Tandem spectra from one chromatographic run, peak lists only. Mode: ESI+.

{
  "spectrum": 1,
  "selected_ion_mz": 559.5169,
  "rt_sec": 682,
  "peaks": [[559.5175, 999], [557.4012, 255], [420.6766, 187], [385.1727, 177], [178.9831, 166], [86.9401, 159], [57.0478, 156], [202.1116, 156], [275.2306, 151], [291.1941, 151]]
}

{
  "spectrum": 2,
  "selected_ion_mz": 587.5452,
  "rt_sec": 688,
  "peaks": [[587.5469, 999], [226.9470, 214], [358.1511, 181], [447.3165, 172], [179.0677, 163], [215.1414, 159], [242.2936, 146], [214.9986, 143], [315.2100, 143], [409.1801, 139]]
}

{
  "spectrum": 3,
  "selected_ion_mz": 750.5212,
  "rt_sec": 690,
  "peaks": [[747.5007, 999], [748.5173, 999], [251.0910, 756], [746.5411, 358], [750.5135, 321], [270.1078, 282], [253.1043, 261], [687.4890, 240], [252.0938, 235], [269.0967, 200]]
}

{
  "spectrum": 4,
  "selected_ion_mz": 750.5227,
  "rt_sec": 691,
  "peaks": [[747.4965, 999], [748.5143, 823], [750.5196, 511], [746.5471, 226], [261.1695, 184], [193.1391, 154], [269.0993, 154], [548.7239, 150], [232.9243, 138], [277.2105, 136]]
}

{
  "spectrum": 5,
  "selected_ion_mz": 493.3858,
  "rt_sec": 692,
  "peaks": [[493.3846, 999], [381.2592, 927], [269.1355, 443], [382.2713, 284], [491.2808, 196], [223.1347, 134], [128.8988, 126], [194.0328, 126], [275.8228, 124], [101.0954, 122]]
}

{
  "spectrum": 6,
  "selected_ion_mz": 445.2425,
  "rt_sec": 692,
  "peaks": [[445.2427, 999], [399.2324, 219], [121.1017, 162], [344.7521, 135], [311.2953, 133], [140.0456, 126], [148.9886, 124], [443.3318, 124], [300.1389, 122], [175.0401, 120]]
}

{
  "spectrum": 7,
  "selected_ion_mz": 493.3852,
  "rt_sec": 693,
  "peaks": [[493.3857, 999], [381.2610, 763], [270.1347, 239], [269.1384, 194], [382.2691, 177], [223.1315, 140], [184.8920, 119], [383.2578, 118], [195.9728, 110], [232.9154, 101]]
}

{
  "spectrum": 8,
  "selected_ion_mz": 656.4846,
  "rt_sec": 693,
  "peaks": [[656.4855, 999], [544.3591, 460], [546.3724, 202], [264.1227, 171], [547.3683, 160], [225.0763, 141], [432.2267, 134], [226.9576, 119], [434.2504, 115], [516.1611, 101]]
}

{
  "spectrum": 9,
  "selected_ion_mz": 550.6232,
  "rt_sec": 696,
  "peaks": [[550.6241, 999], [368.3337, 176], [321.1306, 155], [509.2588, 155], [413.3434, 150], [355.1583, 148], [428.9875, 148], [216.9214, 144], [189.0579, 139], [271.1205, 135]]
}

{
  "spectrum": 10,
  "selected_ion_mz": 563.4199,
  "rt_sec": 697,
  "peaks": [[563.4224, 999], [561.3186, 404], [310.3031, 259], [451.2936, 241], [299.2993, 203], [561.4044, 199], [560.4012, 173], [560.5125, 165], [310.1990, 133], [325.2855, 133]]
}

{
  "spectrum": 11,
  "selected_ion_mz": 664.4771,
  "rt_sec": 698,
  "peaks": [[661.4592, 999], [662.4683, 572], [664.4806, 259], [601.4366, 197], [225.0772, 166], [226.0829, 166], [549.3374, 142], [489.3123, 135], [227.0892, 128], [283.2578, 122]]
}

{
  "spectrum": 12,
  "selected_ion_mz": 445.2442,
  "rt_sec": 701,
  "peaks": [[445.2440, 999], [443.3355, 249], [399.2326, 245], [218.0511, 182], [373.0566, 154], [299.9579, 147], [148.9457, 140], [160.1000, 140], [177.2147, 137], [182.8985, 130]]
}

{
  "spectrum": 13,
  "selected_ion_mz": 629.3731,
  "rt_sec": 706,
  "peaks": [[629.3732, 999], [216.9307, 117], [241.0403, 110], [251.0958, 108], [340.1033, 103], [609.7369, 103], [256.9091, 102], [331.2353, 102], [387.1776, 97], [208.8881, 95]]
}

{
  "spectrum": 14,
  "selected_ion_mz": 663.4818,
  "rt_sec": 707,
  "peaks": [[663.4808, 999], [225.0790, 390], [661.4680, 278], [549.3251, 190], [603.4755, 181], [131.0406, 166], [552.3776, 161], [158.9673, 159], [207.0736, 157], [186.1246, 149]]
}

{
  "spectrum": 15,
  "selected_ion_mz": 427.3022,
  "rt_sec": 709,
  "peaks": [[427.3055, 999], [425.3670, 266], [123.1227, 164], [182.9680, 161], [148.0032, 152], [174.9406, 152], [240.1432, 150], [425.2924, 150], [400.9610, 145], [137.0606, 141]]
}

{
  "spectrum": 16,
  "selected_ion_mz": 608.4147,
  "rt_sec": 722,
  "peaks": [[608.4140, 999], [591.3856, 108], [271.1069, 104], [605.4268, 104], [606.5055, 98], [605.3929, 90], [423.1847, 80], [137.0801, 76], [553.4572, 75], [589.3860, 73]]
}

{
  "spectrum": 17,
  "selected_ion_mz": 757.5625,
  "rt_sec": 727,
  "peaks": [[757.5622, 999], [645.4410, 291], [753.5339, 162], [755.6144, 153], [207.1116, 149], [546.3907, 147], [324.3262, 144], [184.0753, 140], [145.0926, 133], [294.9627, 131]]
}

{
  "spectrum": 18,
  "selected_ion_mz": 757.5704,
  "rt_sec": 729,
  "peaks": [[757.5695, 999], [645.4376, 68], [203.1318, 62], [327.8281, 53], [184.0806, 49], [754.4230, 49], [514.3836, 48], [242.2868, 46], [348.9092, 41], [699.4844, 41]]
}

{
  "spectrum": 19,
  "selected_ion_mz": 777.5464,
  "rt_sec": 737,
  "peaks": [[777.5439, 999], [775.5268, 523], [267.0872, 214], [225.9898, 158], [358.2227, 145], [511.3661, 143], [242.2950, 141], [460.9439, 136], [95.1032, 134], [341.1663, 134]]
}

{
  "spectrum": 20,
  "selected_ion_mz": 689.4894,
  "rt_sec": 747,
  "peaks": [[689.4852, 999], [216.9263, 183], [284.9527, 150], [190.9006, 135], [184.0855, 104], [578.3707, 102], [303.7761, 99], [577.3615, 97], [622.6219, 97], [202.9920, 96]]
}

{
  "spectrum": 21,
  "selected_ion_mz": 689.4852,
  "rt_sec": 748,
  "peaks": [[689.4839, 999], [686.4170, 179], [204.9925, 112], [206.1468, 111], [578.4149, 109], [577.3588, 105], [218.9221, 102], [267.2270, 102], [687.4358, 99], [132.9907, 98]]
}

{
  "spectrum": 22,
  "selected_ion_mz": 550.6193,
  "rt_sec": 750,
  "peaks": [[550.6203, 999], [120.9926, 143], [466.9536, 128], [425.1873, 126], [437.1862, 122], [417.0574, 120], [423.0421, 118], [90.9810, 116], [251.9551, 116], [335.1663, 116]]
}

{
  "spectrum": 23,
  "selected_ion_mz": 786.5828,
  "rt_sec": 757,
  "peaks": [[786.5814, 999], [784.5608, 270], [410.8564, 248], [784.6265, 248], [138.1442, 199], [483.0462, 196], [271.0072, 188], [162.0516, 185], [271.0628, 174], [720.4808, 174]]
}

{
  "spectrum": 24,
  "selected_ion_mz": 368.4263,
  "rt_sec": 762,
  "peaks": [[368.4282, 999], [324.3273, 493], [325.3302, 122], [149.1445, 105], [202.8054, 94], [84.1044, 91], [267.2681, 90], [242.9176, 82], [323.7286, 82], [106.0780, 78]]
}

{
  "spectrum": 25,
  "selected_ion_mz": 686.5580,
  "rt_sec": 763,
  "peaks": [[241.0727, 999], [577.3727, 770], [297.1404, 670], [242.0796, 623], [197.0829, 570], [222.0552, 511], [579.3826, 505], [223.0579, 476], [289.1501, 476], [487.2827, 470]]
}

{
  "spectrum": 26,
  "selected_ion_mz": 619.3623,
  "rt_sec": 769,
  "peaks": [[619.3646, 999], [617.4549, 207], [212.1225, 180], [570.3274, 157], [339.0606, 153], [301.1784, 148], [238.1096, 141], [553.4365, 141], [216.9266, 137], [167.0639, 130]]
}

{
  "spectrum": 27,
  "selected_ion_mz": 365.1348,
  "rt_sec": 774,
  "peaks": [[79.9067, 999], [184.1689, 897], [223.0941, 884], [159.0488, 833], [212.1137, 781], [183.1924, 730], [184.8902, 717], [181.0866, 704], [349.3162, 704], [309.1649, 628]]
}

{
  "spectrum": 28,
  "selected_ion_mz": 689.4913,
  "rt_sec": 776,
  "peaks": [[689.4932, 999], [577.3681, 268], [579.3815, 199], [226.9484, 142], [102.9620, 130], [687.4379, 127], [252.8802, 125], [123.0535, 115], [500.9231, 113], [181.1188, 110]]
}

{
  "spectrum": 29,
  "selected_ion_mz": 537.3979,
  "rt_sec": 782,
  "peaks": [[537.3976, 999], [282.2850, 90], [369.2116, 36], [535.3301, 36], [318.8161, 31], [133.1176, 28], [238.2626, 27], [413.1908, 27], [216.9229, 26], [341.6647, 26]]
}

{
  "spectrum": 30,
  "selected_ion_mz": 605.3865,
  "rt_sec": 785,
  "peaks": [[537.3980, 999], [538.3949, 394], [603.4091, 285], [226.9550, 117], [355.1810, 117], [493.4329, 111], [454.3988, 100], [243.0792, 98], [559.5137, 96], [235.2070, 94]]
}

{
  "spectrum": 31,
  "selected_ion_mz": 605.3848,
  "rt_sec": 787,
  "peaks": [[537.3978, 999], [538.4003, 237], [173.0320, 120], [539.3947, 104], [193.0324, 91], [603.4058, 91], [397.1650, 79], [235.0145, 76], [556.2448, 74], [90.0743, 71]]
}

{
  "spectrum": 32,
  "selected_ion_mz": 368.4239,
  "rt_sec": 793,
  "peaks": [[368.4209, 999], [324.3255, 276], [325.3276, 220], [230.1412, 82], [211.0991, 48], [286.9011, 48], [295.2299, 48], [237.1109, 45], [254.1368, 43], [228.0172, 42]]
}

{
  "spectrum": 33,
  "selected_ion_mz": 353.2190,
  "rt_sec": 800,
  "peaks": [[148.0919, 999], [230.1398, 999], [124.0918, 356], [231.1358, 225], [83.0735, 187], [189.1159, 142], [213.1180, 129], [268.1217, 127], [147.0945, 125], [125.0973, 121]]
}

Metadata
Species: Mus musculus
Mass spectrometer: maXis
Sex: female
Method: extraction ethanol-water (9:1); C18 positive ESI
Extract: ethanol-water (9:1)
Health: healthy
Genotype: germ free
Title: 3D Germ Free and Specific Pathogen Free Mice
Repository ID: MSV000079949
